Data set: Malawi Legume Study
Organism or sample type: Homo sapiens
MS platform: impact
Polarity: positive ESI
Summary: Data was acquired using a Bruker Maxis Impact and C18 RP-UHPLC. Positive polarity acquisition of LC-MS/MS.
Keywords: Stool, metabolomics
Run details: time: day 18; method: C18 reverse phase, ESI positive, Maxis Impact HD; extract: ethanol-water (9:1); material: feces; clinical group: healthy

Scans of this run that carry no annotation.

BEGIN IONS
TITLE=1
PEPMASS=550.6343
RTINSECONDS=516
80.9492 3
90.9761 3
95.0839 4
142.9354 3
184.8911 7
194.0918 3
242.8842 4
244.8567 4
280.8603 3
298.3452 5
300.9617 4
409.2118 3
413.7724 3
427.7611 3
436.7497 3
446.7119 3
521.2761 3
536.3850 3
544.7846 3
547.3481 3
548.4639 5
550.6271 100
END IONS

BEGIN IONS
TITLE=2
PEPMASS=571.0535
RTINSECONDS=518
81.0298 12
90.9779 11
131.0492 10
157.1190 12
162.9122 15
181.0525 11
200.1259 16
226.9508 19
300.2903 36
328.2230 11
340.9439 13
342.7699 12
343.7763 22
345.7788 11
359.7943 10
384.2936 12
528.3470 15
568.5673 36
568.7126 11
569.4036 11
569.4725 13
571.0558 100
END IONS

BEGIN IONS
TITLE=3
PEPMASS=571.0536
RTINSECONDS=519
157.1069 5
175.0716 6
184.8927 8
195.9684 7
213.0079 5
215.1419 6
248.1569 7
300.8320 5
301.0450 5
340.8735 5
342.7676 6
344.7758 5
389.9020 5
428.1536 9
442.6971 6
458.6625 6
482.7600 6
505.6648 6
537.9161 6
568.5662 35
569.3102 10
571.0565 100
END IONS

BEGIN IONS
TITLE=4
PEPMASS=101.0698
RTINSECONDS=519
98.0078 10
101.0705 100
END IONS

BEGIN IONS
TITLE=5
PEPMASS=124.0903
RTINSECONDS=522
84.0614 2
108.0613 1
108.0794 2
110.9603 1
115.9635 3
116.9756 2
122.0245 1
124.0872 100
END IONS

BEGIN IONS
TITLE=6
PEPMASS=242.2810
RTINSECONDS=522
85.0988 27
99.1138 31
159.0813 25
184.8889 100
185.8684 16
202.1524 31
202.9016 24
226.1264 31
226.1789 17
228.8926 20
END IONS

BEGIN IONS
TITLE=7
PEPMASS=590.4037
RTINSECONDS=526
90.9729 7
157.1099 9
184.8905 16
196.9575 7
199.1939 7
216.9243 8
273.6939 8
284.8211 9
310.3165 14
320.8713 9
331.2068 7
343.1661 11
354.7928 7
422.8373 9
456.8159 7
516.8120 7
526.1585 10
547.3238 9
561.3484 7
587.5500 100
588.5498 56
590.3989 79
END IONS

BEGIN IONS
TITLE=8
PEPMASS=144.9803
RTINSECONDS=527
85.0411 2
87.0190 2
112.9502 2
121.9666 100
122.9615 2
123.9600 2
131.9613 10
144.9829 25
END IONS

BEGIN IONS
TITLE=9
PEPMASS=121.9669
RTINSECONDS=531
95.0861 17
116.9750 14
121.9674 100
END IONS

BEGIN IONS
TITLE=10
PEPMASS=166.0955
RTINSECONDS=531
84.0417 5
120.0812 19
121.0762 5
124.0889 100
125.0713 5
125.0802 8
148.0889 8
149.0714 8
156.0966 5
END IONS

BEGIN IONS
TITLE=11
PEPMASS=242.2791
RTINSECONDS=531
107.9601 100
113.1402 85
185.0242 33
END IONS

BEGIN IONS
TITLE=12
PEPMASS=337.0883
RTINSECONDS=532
168.0332 76
200.9036 72
225.2635 96
250.8779 80
274.0113 100
306.9077 80
335.1780 96
END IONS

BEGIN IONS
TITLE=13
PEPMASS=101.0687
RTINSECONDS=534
89.0015 6
97.5758 8
101.0716 100
END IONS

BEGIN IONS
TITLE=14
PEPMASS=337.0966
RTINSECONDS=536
121.1053 59
149.1314 59
208.8760 77
240.2357 74
278.1345 59
295.2127 100
303.2970 59
335.2274 50
END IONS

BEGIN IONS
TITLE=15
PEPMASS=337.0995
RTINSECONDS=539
83.0852 25
113.9664 33
133.9891 25
169.0336 100
184.8842 39
237.2245 25
240.2362 34
255.1394 37
270.9887 27
303.3077 34
308.8509 33
321.1764 27
321.3094 30
335.1790 30
335.2076 46
END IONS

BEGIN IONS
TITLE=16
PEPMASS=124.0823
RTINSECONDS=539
83.0606 100
116.9723 59
END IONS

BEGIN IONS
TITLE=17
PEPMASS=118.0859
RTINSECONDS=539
94.9424 10
114.9805 4
118.0859 100
END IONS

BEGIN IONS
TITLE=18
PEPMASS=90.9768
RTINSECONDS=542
88.0030 100
END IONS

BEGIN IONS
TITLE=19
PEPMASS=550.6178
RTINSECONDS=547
80.9491 70
144.9379 46
158.9648 73
179.1088 35
184.8964 57
187.0005 49
215.0899 38
216.9270 73
226.9544 35
254.8858 35
259.2402 36
278.2503 36
298.3466 68
299.3566 100
302.8293 41
327.3879 52
407.7703 35
412.7544 43
467.3146 43
505.7843 40
531.3398 38
548.5306 38
END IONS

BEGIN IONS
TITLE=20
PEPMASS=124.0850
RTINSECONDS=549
84.0462 1
115.9609 1
124.0872 100
END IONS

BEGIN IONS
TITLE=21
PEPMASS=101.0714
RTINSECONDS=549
100.1128 7
101.0288 13
101.0710 100
101.5078 7
END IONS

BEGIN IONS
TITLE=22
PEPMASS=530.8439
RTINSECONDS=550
80.9481 21
144.0768 11
158.9375 13
158.9648 14
165.1279 9
184.8918 12
185.8934 9
190.9034 44
191.9054 9
208.9136 14
226.0585 9
226.9553 100
227.9670 12
230.8977 13
255.9052 11
313.2556 9
352.8033 17
362.9387 12
392.9781 15
465.2299 12
468.3266 10
501.3202 9
END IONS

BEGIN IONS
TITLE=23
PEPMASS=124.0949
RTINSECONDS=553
83.0604 100
84.0451 20
84.0640 24
107.0646 22
END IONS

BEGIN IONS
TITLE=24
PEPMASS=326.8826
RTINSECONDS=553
90.9531 5
90.9765 100
158.9644 73
180.1162 4
190.9003 16
190.9683 8
199.1158 6
204.0475 6
204.9655 5
209.9121 5
228.9016 4
235.8937 4
259.0967 5
261.8951 9
263.8982 8
278.9176 5
279.8791 10
279.9073 10
286.1229 5
286.9946 4
305.9696 4
325.2128 10
END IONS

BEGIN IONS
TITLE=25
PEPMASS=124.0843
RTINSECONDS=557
83.0601 1
107.0630 1
115.9505 1
116.9727 1
124.0873 100
END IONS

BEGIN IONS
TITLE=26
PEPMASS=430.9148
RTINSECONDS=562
80.9476 15
90.9711 19
91.9799 10
124.0930 11
139.1483 6
158.9588 17
184.8954 11
195.9372 9
200.0000 6
213.0048 6
214.9847 7
226.9516 100
242.8621 11
250.8789 11
266.9915 9
271.0722 7
273.8615 6
320.8748 10
343.7523 7
362.9327 8
428.3037 15
429.2761 26
END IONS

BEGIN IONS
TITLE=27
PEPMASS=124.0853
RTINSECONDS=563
83.0601 1
124.0872 100
END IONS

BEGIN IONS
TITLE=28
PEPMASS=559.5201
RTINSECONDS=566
80.9469 17
90.9745 6
107.9665 5
132.9631 5
158.9636 32
190.9028 6
197.0775 6
216.9238 13
222.9641 5
225.0737 8
226.9444 9
259.0116 7
322.3326 8
338.9786 5
343.9333 5
348.8543 5
354.9019 5
355.0979 7
425.0387 6
427.0087 9
557.5046 6
559.5215 100
END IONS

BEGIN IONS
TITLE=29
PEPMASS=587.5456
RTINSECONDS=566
80.9448 7
90.9759 5
117.0591 4
184.8945 5
189.0562 7
191.0320 5
208.9213 6
212.0326 6
216.9252 4
218.9174 9
250.8513 4
286.9590 5
294.0241 8
301.1466 5
314.1900 4
352.7980 6
352.9003 6
395.1472 5
531.3879 5
584.7241 6
585.0656 7
587.5487 100
END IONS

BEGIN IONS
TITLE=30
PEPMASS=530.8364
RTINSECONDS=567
90.9761 15
104.0097 5
148.9387 5
158.9650 25
187.9490 5
223.1012 6
226.9519 100
227.9574 11
243.0679 8
256.9620 6
294.9410 7
297.1404 6
326.2598 5
362.9258 11
366.9735 7
392.8831 5
429.2570 5
462.1669 6
466.8867 5
488.9746 8
493.2730 6
529.2814 10
END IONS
